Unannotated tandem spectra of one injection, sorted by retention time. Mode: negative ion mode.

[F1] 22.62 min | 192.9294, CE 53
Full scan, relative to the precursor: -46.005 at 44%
abundant (>50%) at m/z 51.843, 74.771, 75.983, 121.634.

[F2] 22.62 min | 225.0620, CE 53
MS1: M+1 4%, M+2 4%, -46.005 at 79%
abundant (>50%) at m/z 50.386, 53.996, 58.487, 60.311, 71.910, 77.198, 126.409, 179.572, 184.176.

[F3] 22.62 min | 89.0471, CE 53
abundant (>50%) at m/z 71.014, 87.009.

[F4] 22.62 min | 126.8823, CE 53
abundant (>50%) at m/z 82.947.
less abundant (10-50%) at m/z 61.256, 78.071, 88.237, 91.773, 95.160, 105.728.

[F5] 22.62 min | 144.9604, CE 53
abundant (>50%) at m/z 55.206, 55.307, 83.003, 104.746, 114.871.

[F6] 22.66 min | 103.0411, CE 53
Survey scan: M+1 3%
abundant (>50%) at m/z 57.034, 59.014, 73.030, 103.041.
less abundant (10-50%) at m/z 83.998.

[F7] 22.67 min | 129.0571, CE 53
abundant (>50%) at m/z 84.944.
less abundant (10-50%) at m/z 62.586, 62.772, 75.475, 77.697, 82.530, 95.352, 101.786, 112.511, 129.057.

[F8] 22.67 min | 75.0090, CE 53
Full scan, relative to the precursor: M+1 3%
abundant (>50%) at m/z 75.009.
low abundance (<10%) at m/z 60.919, 73.049.

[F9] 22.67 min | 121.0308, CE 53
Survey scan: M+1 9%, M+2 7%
abundant (>50%) at m/z 61.988, 80.873, 91.973, 94.031.

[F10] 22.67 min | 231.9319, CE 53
abundant (>50%) at m/z 62.534, 62.751, 79.210, 99.096, 101.198, 114.385, 120.517, 139.814, 149.590, 157.242.

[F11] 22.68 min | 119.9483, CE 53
abundant (>50%) at m/z 61.988.
less abundant (10-50%) at m/z 50.407, 52.423, 53.103, 54.255, 56.185, 56.974, 79.778, 104.288, 113.886.

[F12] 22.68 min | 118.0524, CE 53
abundant (>50%) at m/z 50.277, 55.727, 56.703, 87.820, 91.584.

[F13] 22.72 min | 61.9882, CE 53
abundant (>50%) at m/z 61.988.

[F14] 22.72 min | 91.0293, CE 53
abundant (>50%) at m/z 91.029.
less abundant (10-50%) at m/z 56.120, 64.323.

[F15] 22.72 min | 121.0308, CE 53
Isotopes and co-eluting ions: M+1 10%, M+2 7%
abundant (>50%) at m/z 121.031.
less abundant (10-50%) at m/z 54.944, 64.951, 92.862.

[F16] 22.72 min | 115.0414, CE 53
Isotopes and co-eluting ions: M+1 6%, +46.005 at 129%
abundant (>50%) at m/z 50.920, 53.056, 62.808, 62.816, 70.142, 71.192, 91.456, 100.418.

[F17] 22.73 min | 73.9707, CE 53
abundant (>50%) at m/z 52.318, 56.344, 59.021, 60.767, 62.403, 63.714, 65.632, 66.612, 69.158, 73.971.

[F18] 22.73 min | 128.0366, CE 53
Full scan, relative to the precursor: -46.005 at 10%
abundant (>50%) at m/z 54.130, 91.976, 95.285.

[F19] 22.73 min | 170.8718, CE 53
abundant (>50%) at m/z 68.479, 70.727, 80.169, 117.035, 120.841, 126.882, 128.375.

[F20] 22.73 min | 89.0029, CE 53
abundant (>50%) at m/z 71.014, 87.009.

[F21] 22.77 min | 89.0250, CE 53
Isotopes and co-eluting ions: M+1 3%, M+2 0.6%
abundant (>50%) at m/z 89.025.
low abundance (<10%) at m/z 71.014, 87.009.

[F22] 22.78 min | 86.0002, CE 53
abundant (>50%) at m/z 64.559, 81.443, 86.000.

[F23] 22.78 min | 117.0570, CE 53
abundant (>50%) at m/z 63.061, 71.050, 73.030, 99.927.

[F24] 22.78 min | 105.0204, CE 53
abundant (>50%) at m/z 50.457, 51.217, 61.358, 83.755.

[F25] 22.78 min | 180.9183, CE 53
abundant (>50%) at m/z 54.991, 59.958, 79.048, 92.091, 92.921.

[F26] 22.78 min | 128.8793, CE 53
abundant (>50%) at m/z 84.944, 87.078, 91.977.
less abundant (10-50%) at m/z 94.012.

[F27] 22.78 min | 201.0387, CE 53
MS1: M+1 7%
abundant (>50%) at m/z 89.025.
less abundant (10-50%) at m/z 91.075, 179.038.

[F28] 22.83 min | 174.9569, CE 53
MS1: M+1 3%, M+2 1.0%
abundant (>50%) at m/z 90.972, 118.967, 146.962.
less abundant (10-50%) at m/z 108.845.

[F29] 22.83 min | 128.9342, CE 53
abundant (>50%) at m/z 51.173, 53.823, 55.090, 71.045, 84.943, 101.709.

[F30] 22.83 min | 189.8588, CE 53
abundant (>50%) at m/z 61.988, 143.867.
less abundant (10-50%) at m/z 87.899, 104.993, 161.877.

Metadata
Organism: Rattus norvegicus
MS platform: Thermo Q Exactive Orbitrap
Dose: 15 mg/kg/day
Health: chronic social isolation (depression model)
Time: 3 weeks treatment
Treatment: fluoxetine
Material: serum
This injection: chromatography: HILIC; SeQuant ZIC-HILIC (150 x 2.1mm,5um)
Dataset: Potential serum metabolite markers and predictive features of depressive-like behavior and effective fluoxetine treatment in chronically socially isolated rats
